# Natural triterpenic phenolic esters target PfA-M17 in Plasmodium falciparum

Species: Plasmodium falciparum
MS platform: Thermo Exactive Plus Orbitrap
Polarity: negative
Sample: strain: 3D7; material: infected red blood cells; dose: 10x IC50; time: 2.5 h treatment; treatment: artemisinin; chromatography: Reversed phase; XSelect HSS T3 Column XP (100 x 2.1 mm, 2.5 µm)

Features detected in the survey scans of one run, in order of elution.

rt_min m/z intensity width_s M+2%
19.72 514.420 1.2e6 4 -
19.72 598.441 9.8e5 5 -
19.72 250.152 7.3e5 4 -
19.72 556.430 6.2e5 5 -
19.72 544.394 4.6e5 3 -
19.73 265.191 3.8e6 6 -
19.73 373.233 1.7e6 6 -
19.73 343.223 6.3e5 6 -
19.73 663.504 4.1e5 2 -
19.73 319.214 4.0e5 5 -
19.73 526.493 3.9e5 4 -
19.73 654.504 3.7e5 7 -
19.74 317.199 1.8e6 5 33
19.74 596.462 7.3e5 8 -
19.74 348.264 3.8e5 18 -
19.75 365.279 1.2e6 6 -
19.75 508.373 6.8e5 5 -
19.75 401.256 5.5e5 6 -
19.75 309.253 4.6e5 10 -
19.76 385.269 3.8e6 20 -
19.76 324.253 7.2e5 19 -
19.76 318.170 5.6e5 6 -
19.76 338.269 5.3e5 6 -
19.76 415.352 3.5e5 8 -
19.77 564.436 2.7e6 4 -
19.77 424.353 4.5e5 7 -
19.78 483.378 7.3e5 10 -
19.78 648.493 6.1e5 4 -
19.78 426.321 3.6e5 10 -
19.79 262.180 1.8e6 6 -
19.79 577.420 9.6e5 5 -
19.79 453.368 8.6e5 11 -
19.79 279.243 7.8e5 4 -
19.79 608.462 5.6e5 5 -
19.79 638.509 5.3e5 5 -
19.79 505.363 5.0e5 3 -
19.79 579.508 4.3e5 5 -
19.79 355.223 4.3e5 17 -
19.79 532.410 4.1e5 3 -
19.79 668.483 3.9e5 5 -
19.79 636.455 3.5e5 3 -
19.80 341.196 3.2e6 5 -
19.80 345.238 2.5e6 6 -
19.80 553.420 1.7e6 4 -
19.80 295.201 1.6e6 7 -
19.80 388.231 1.3e6 4 -
19.80 583.430 1.2e6 6 -
19.80 650.472 1.0e6 6 -
19.80 451.352 8.9e5 6 -
19.80 539.441 8.6e5 4 -
19.80 364.248 7.9e5 18 -
19.80 387.234 7.3e5 4 -
19.80 618.482 5.7e5 4 -
19.80 562.420 5.4e5 6 -
19.80 592.430 4.4e5 8 -
19.80 622.477 4.4e5 9 -
19.80 692.555 4.4e5 3 -
19.80 635.461 4.1e5 6 -
19.81 256.227 3.7e6 5 -
19.81 652.488 1.2e6 6 -
19.81 337.212 8.2e5 6 -
19.81 535.409 6.9e5 4 -
19.81 306.183 5.3e5 6 -
19.81 620.460 4.5e5 6 -
19.81 343.295 3.9e5 9 -
19.82 352.248 3.9e6 8 -
19.82 489.368 9.0e5 3 -
19.82 661.550 8.7e5 5 -
19.82 567.435 8.4e5 6 -
19.82 636.493 8.1e5 6 -
19.82 431.311 5.9e5 8 -
19.82 292.204 5.3e5 4 -
19.82 591.435 5.2e5 4 -
19.82 702.503 4.4e5 7 -
19.82 633.446 4.1e5 4 -
19.82 614.451 4.0e5 3 -
19.82 744.586 3.7e5 3 -
19.83 370.214 2.8e6 5 32
19.83 422.289 1.7e6 5 -
19.83 325.201 1.2e6 5 -
19.83 561.388 8.0e5 5 -
19.83 619.467 6.8e5 5 -
19.83 368.290 5.0e5 5 -
19.83 380.290 3.6e5 7 -
19.83 420.274 3.5e5 13 -
19.83 308.222 2.1e6 7 -
19.83 332.185 1.9e6 4 -
19.83 405.251 1.3e6 7 -
19.83 634.477 1.2e6 6 -
19.83 346.201 7.2e5 6 -
19.83 605.451 3.6e5 5 -
19.83 555.435 3.5e5 3 -
19.84 283.190 2.0e6 5 -
19.84 457.399 7.1e5 13 -
19.84 400.316 5.6e5 6 -
19.84 318.227 3.8e5 4 -
19.84 361.236 3.7e5 4 -
19.85 306.206 2.7e6 5 -
19.85 379.259 1.4e6 28 -
19.85 388.269 1.3e6 6 -
19.85 307.202 6.6e5 6 -
19.85 340.259 5.0e5 5 -
19.85 308.199 3.6e5 2 -
19.86 403.271 7.4e5 7 -
19.86 526.457 6.8e5 27 -
19.86 372.229 5.5e5 7 -
19.86 424.305 4.1e5 7 -
19.87 277.143 2.8e6 6 -
19.87 321.217 8.6e5 15 -
19.87 578.415 8.0e5 6 -
19.87 439.279 6.9e5 31 -
19.87 321.225 6.3e5 8 -
19.88 387.240 3.7e6 6 32
19.88 427.316 2.6e6 8 -
19.88 372.293 4.8e5 9 -
19.89 370.314 3.9e5 10 -
19.89 385.225 3.7e5 5 -
19.90 320.222 2.9e6 9 -
19.90 295.238 2.0e6 9 -
19.90 378.227 1.9e6 5 -
19.90 385.306 1.7e6 8 -
19.90 318.206 1.6e6 6 -
19.90 383.326 1.5e6 5 -
19.91 392.243 2.6e6 5 -
19.91 332.222 1.9e6 5 -
19.91 356.279 1.2e6 7 -
19.91 293.175 5.3e5 5 -
19.91 281.175 4.4e5 11 -
19.91 410.272 4.1e5 30 -
19.91 331.215 3.6e5 7 -
19.92 297.217 3.3e6 13 -
19.92 415.316 2.7e6 15 -
19.92 263.164 6.1e5 5 -
19.92 431.289 3.9e5 6 -
19.93 348.216 1.4e6 10 -
19.93 455.383 1.2e6 17 -
19.93 250.144 6.1e5 8 -
19.93 372.249 4.1e5 8 -
19.94 302.232 2.0e6 4 -
19.94 319.214 1.6e6 5 -
19.94 484.373 1.4e6 6 -
19.94 373.261 7.5e5 4 -
19.94 359.209 6.4e5 4 -
19.94 375.240 4.2e5 23 -
19.94 523.409 4.1e5 27 -
19.94 460.329 3.6e5 4 -
19.95 384.257 1.2e6 6 -
19.95 321.211 5.2e5 4 -
19.95 390.259 3.6e5 8 -
19.95 282.225 3.6e5 6 -
19.96 408.274 2.4e6 5 -
19.96 336.194 4.8e5 6 -
19.96 638.509 3.7e5 4 -
19.97 650.508 4.2e5 4 -
19.97 338.305 4.1e5 4 -
19.97 301.212 4.0e5 17 -
19.97 386.290 3.3e6 5 -
19.97 441.295 1.9e6 14 -
19.97 399.248 1.5e6 5 -
19.97 548.441 1.4e6 4 -
19.97 471.378 8.2e5 10 -
19.97 402.263 5.5e5 5 -
19.97 426.296 4.5e5 22 -
19.97 360.274 3.9e5 4 -
19.97 346.239 3.9e5 5 -
19.98 527.431 2.1e6 3 -
19.98 254.211 1.7e6 6 -
19.98 299.188 1.6e6 5 31
19.98 336.253 1.4e6 22 -
19.98 490.363 1.1e6 6 -
19.98 582.446 9.7e5 6 -
19.98 274.201 6.4e5 9 -
19.98 366.274 4.5e5 11 -
19.99 333.194 1.1e6 5 -
19.99 689.555 5.4e5 3 -
19.99 673.524 4.5e5 3 -
20.00 425.337 2.6e6 7 -
20.00 289.212 7.6e5 6 -
20.00 524.368 6.0e5 6 -
20.00 387.248 5.9e5 6 -
20.00 424.269 5.2e5 23 -
20.00 631.477 3.8e5 4 -
20.00 335.191 3.8e5 3 -
20.00 546.425 3.7e5 6 -
20.00 543.426 3.5e5 3 -
20.01 635.545 7.5e5 5 -
20.01 441.368 7.1e5 6 -
20.01 451.279 6.9e5 40 -
20.01 437.264 5.2e5 7 -
20.01 669.551 4.7e5 3 -
20.01 414.248 4.1e5 17 -
20.01 550.457 3.6e5 2 -
20.02 403.235 9.2e5 7 -
20.02 326.247 5.7e5 4 -
20.02 372.257 4.7e5 7 -
20.03 378.263 1.4e6 6 -
20.03 496.410 5.5e5 7 -
20.03 417.274 5.4e5 42 -
20.03 340.267 3.7e5 14 -
20.04 301.204 1.6e6 4 32
20.04 671.566 6.9e5 4 -
20.04 492.379 4.5e5 6 -
20.04 269.211 4.2e5 4 -
20.04 313.164 3.9e5 4 -
20.04 640.524 3.8e5 3 -
20.04 545.442 3.7e5 3 -
20.04 477.295 3.6e5 15 -
20.04 352.259 3.5e5 3 -
20.05 262.180 3.8e6 5 -
20.05 335.269 3.0e6 7 -
20.05 288.217 1.9e6 6 -
20.05 449.300 1.8e6 18 -
20.05 315.227 1.6e6 6 -
20.05 345.238 1.2e6 6 -
20.05 407.253 9.9e5 7 -
20.05 333.230 7.7e5 10 -
20.05 495.342 6.4e5 7 -
20.05 579.446 4.7e5 4 -
20.05 548.404 4.3e5 2 -
20.05 278.211 4.0e5 7 -
20.05 351.204 3.9e5 3 -
20.05 432.285 3.9e5 5 -
20.05 424.288 3.5e5 21 -
20.06 304.167 1.2e6 4 -
20.06 431.289 7.0e5 5 -
20.06 562.420 5.5e5 7 -
20.06 433.269 5.4e5 11 -
20.06 564.435 4.1e5 7 -
20.06 306.164 3.9e5 2 -
20.07 297.253 1.7e6 14 -
20.07 526.384 1.1e6 6 -
20.07 389.264 9.0e5 6 -
20.07 384.274 6.2e5 50 -
20.07 319.238 4.0e5 27 -
20.07 307.238 4.0e5 22 -
20.07 445.290 3.6e5 27 -
20.08 465.368 2.2e6 5 -
20.08 296.222 1.9e6 13 -
20.08 361.248 1.1e6 13 -
20.08 344.198 8.9e5 4 -
20.08 493.326 7.6e5 10 -
20.08 336.272 6.5e5 7 -
20.08 469.435 6.1e5 12 -
20.08 321.253 5.7e5 9 -
20.08 535.373 3.7e5 3 -
20.08 495.306 3.7e5 9 -
20.08 374.253 3.5e5 12 -
20.09 358.258 3.5e6 7 -
20.09 372.285 1.7e6 6 -
20.09 298.237 6.6e5 7 -
20.09 327.264 5.4e5 12 -
20.09 407.326 5.3e5 13 -
20.09 351.300 4.9e5 4 -
20.09 276.195 4.8e5 5 -
20.10 326.196 9.0e5 6 -
20.10 430.279 5.7e5 15 -
20.10 464.319 5.3e5 6 -
20.11 365.279 4.0e6 7 -
20.11 479.383 2.2e6 8 -
20.11 445.351 4.6e5 4 -
20.11 402.248 4.5e5 11 -
20.11 454.335 4.4e5 10 -
20.11 439.271 4.1e5 3 -
20.11 462.304 3.5e5 4 -
20.11 361.269 2.7e6 4 -
20.11 301.248 8.8e5 6 -
20.11 592.430 7.1e5 6 -
20.11 287.233 3.7e5 4 -
20.12 401.256 1.7e6 6 33
20.12 358.269 1.0e6 5 -
20.12 441.404 4.3e5 7 -
20.13 320.198 1.4e6 9 -
20.13 461.300 1.2e6 6 -
20.13 258.196 9.7e5 5 -
20.13 511.373 7.7e5 11 -
20.13 398.216 4.6e5 4 -
20.13 322.196 4.5e5 8 -
20.14 294.206 1.5e6 7 -
20.14 373.233 1.4e6 8 -
20.14 434.289 7.8e5 6 -
20.14 261.196 7.6e5 5 -
20.14 297.206 5.8e5 5 -
20.14 397.277 5.4e5 9 -
20.14 385.342 4.1e5 7 -
20.14 656.556 3.9e5 2 -
20.14 469.290 3.9e5 33 -
20.14 352.262 3.6e5 3 -
20.15 346.237 1.1e6 5 -
20.15 265.191 8.3e5 6 -
20.15 430.326 8.2e5 12 -
20.15 307.201 4.7e5 6 -
20.16 313.212 1.9e6 8 -
20.16 654.540 1.1e6 4 -
20.16 251.175 8.3e5 4 -
20.16 433.343 8.2e5 4 -
20.16 391.272 6.8e5 6 -
20.16 448.305 6.1e5 4 -
20.16 323.269 4.4e5 6 -
20.16 411.357 4.1e5 4 -
20.17 378.263 1.6e6 4 -
20.17 328.248 1.6e6 6 -
20.17 338.269 1.5e6 10 -
20.17 484.373 1.1e6 5 -
20.17 322.238 1.1e6 14 -
20.17 391.259 8.1e5 27 -
20.17 350.280 8.0e5 6 -
20.17 311.269 7.7e5 4 -
20.17 636.493 7.3e5 5 -
20.17 457.326 6.5e5 47 -
20.17 424.305 6.1e5 4 -
20.17 413.373 6.0e5 5 -
20.17 400.232 5.9e5 6 -
20.17 268.227 5.8e5 5 -
20.17 447.285 5.5e5 20 -
20.17 460.329 4.8e5 4 -
20.17 329.279 4.7e5 7 -
20.17 362.232 4.3e5 8 -
20.17 497.394 4.3e5 12 -
20.17 345.274 4.2e5 9 -
20.17 481.399 4.2e5 10 -
20.17 609.518 4.1e5 3 -
20.17 513.388 4.1e5 5 -
20.17 349.189 3.5e5 3 -
20.18 318.183 3.9e6 4 33
20.18 509.357 2.1e6 8 -
20.18 453.295 1.8e6 6 -
20.18 405.274 1.7e6 25 -
20.18 554.524 1.4e6 11 -
20.18 555.435 9.6e5 4 -
20.18 393.347 9.1e5 7 -
20.18 255.207 7.4e5 7 -
20.18 429.368 7.3e5 7 -
20.18 482.358 6.8e5 7 -
20.18 470.394 5.8e5 8 -
20.18 424.353 5.6e5 6 -
20.18 567.435 4.5e5 10 -
20.18 286.237 4.0e5 19 -
20.18 301.256 3.9e5 17 -
20.18 346.275 3.8e5 22 -
20.18 497.357 3.4e5 6 -
20.19 435.284 2.9e6 7 -
20.19 331.227 8.4e5 4 -
20.19 624.493 8.2e5 7 -
20.19 339.300 5.7e5 23 -
20.19 464.300 5.3e5 6 -
20.19 349.284 4.8e5 13 -
20.19 503.393 4.5e5 4 -
20.19 610.477 4.3e5 4 -
20.19 499.373 4.1e5 4 -
20.19 550.420 4.1e5 3 -
20.19 380.327 4.1e5 10 -
20.19 568.466 4.0e5 4 -
20.19 438.284 3.9e5 26 -
20.19 664.561 3.5e5 2 -
20.20 622.477 1.8e6 4 -
20.20 640.488 1.8e6 4 -
20.20 262.180 1.8e6 6 -
20.20 380.243 1.6e6 6 -
20.20 376.230 1.6e6 4 -
20.20 390.264 1.4e6 6 -
20.20 455.311 1.4e6 29 -
20.20 410.309 1.2e6 7 -
20.20 386.290 1.1e6 6 -
20.20 330.263 8.4e5 6 -
20.20 410.289 8.3e5 6 -
20.20 375.234 8.2e5 4 -
20.20 541.420 7.2e5 3 -
20.20 326.220 6.7e5 6 -
20.20 685.582 4.9e5 4 -
20.20 360.273 4.3e5 8 -
20.21 429.295 3.6e6 10 -
20.21 465.367 3.5e6 5 -
20.21 375.263 2.5e6 5 -
20.21 422.289 2.4e6 5 -
20.21 412.269 2.0e6 7 -
20.21 405.251 1.3e6 7 -
20.21 398.289 9.6e5 31 -
20.21 277.227 8.4e5 5 -
20.21 596.425 5.1e5 8 -
20.21 328.228 4.7e5 6 -
20.21 368.290 4.3e5 6 -
20.21 415.352 4.1e5 8 -
20.21 565.420 4.1e5 9 -
20.21 407.248 3.9e5 5 -
20.21 623.461 3.8e5 2 -
20.21 609.446 3.8e5 3 -
20.21 491.287 3.5e5 9 -
20.22 708.514 6.5e5 4 -
20.22 450.345 6.3e5 7 -
20.22 496.399 5.6e5 3 -
20.22 348.253 3.8e5 8 -
20.23 570.446 1.4e6 5 -
20.23 474.389 1.2e6 6 -
20.23 580.467 8.5e5 4 -
20.23 497.321 7.4e5 6 -
20.23 447.321 5.8e5 6 -
20.23 356.279 5.5e5 6 -
20.23 408.310 4.3e5 7 -
20.23 861.628 3.9e5 3 -
20.23 313.220 3.7e5 7 -
